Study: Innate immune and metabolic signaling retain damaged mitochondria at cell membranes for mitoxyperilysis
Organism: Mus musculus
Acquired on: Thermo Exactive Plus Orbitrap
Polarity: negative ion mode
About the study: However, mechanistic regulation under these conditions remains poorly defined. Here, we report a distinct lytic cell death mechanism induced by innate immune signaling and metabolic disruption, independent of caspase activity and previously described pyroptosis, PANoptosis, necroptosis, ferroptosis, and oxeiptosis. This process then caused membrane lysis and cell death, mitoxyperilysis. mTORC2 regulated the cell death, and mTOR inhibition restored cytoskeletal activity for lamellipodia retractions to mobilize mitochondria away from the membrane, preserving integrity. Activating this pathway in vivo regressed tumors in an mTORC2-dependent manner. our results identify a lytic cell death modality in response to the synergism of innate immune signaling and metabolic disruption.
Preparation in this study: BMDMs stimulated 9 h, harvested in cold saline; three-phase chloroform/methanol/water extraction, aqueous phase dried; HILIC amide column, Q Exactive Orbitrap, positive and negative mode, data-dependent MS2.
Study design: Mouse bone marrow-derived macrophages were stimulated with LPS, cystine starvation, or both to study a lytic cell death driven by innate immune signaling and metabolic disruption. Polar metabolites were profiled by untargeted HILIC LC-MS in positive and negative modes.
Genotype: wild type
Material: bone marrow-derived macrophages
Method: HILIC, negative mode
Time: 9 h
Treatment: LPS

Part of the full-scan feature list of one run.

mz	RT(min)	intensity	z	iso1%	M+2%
318.0682	20.00	4.3e4	-	-	-
202.0156	20.00	3.9e4	-	-	-
141.0529	20.00	3.8e4	-	-	-
480.1831	20.04	7.2e5	1	20	-
99.0064	20.04	2.7e5	-	-	-
562.1870	20.04	1.8e5	1	23	-
140.9999	20.04	1.4e5	-	-	-
156.9122	20.04	7.0e4	-	-	-
483.2622	20.04	6.3e4	-	-	-
854.7931	20.04	6.2e4	-	-	-
319.0945	20.04	6.0e4	-	-	-
149.9446	20.04	5.7e4	-	-	-
644.1910	20.04	5.5e4	-	-	-
471.2619	20.04	5.1e4	-	-	-
182.0588	20.04	4.7e4	-	-	-
266.0780	20.04	4.2e4	-	-	-
355.1598	20.08	6.0e5	1	17	-
134.0473	20.08	3.7e5	-	-	-
651.2127	20.08	1.7e5	-	-	-
221.0305	20.08	1.4e5	-	-	-
437.1630	20.08	1.2e5	-	-	-
701.7381	20.08	8.4e4	-	-	-
215.0513	20.08	7.4e4	-	-	-
642.2086	20.08	5.7e4	-	-	-
495.9358	20.08	4.9e4	-	-	-
120.0165	20.08	4.9e4	-	-	-
144.0665	20.08	3.7e4	-	-	-
590.1823	20.12	1.1e6	2	47	-
599.7045	20.12	9.3e5	2	51	-
519.1690	20.12	5.2e5	2	53	-
236.0651	20.12	3.1e5	1	13	-
560.1718	20.12	3.0e5	2	51	-
143.9912	20.12	2.9e5	-	-	-
161.0455	20.12	2.4e5	-	-	-
113.0244	20.12	2.2e5	-	-	-
835.2863	20.12	2.1e5	-	-	-
590.6989	20.12	2.0e5	2	43	-
640.7071	20.12	1.9e5	2	76	-
182.0436	20.12	1.5e5	-	-	-
617.6947	20.12	1.5e5	2	55	-
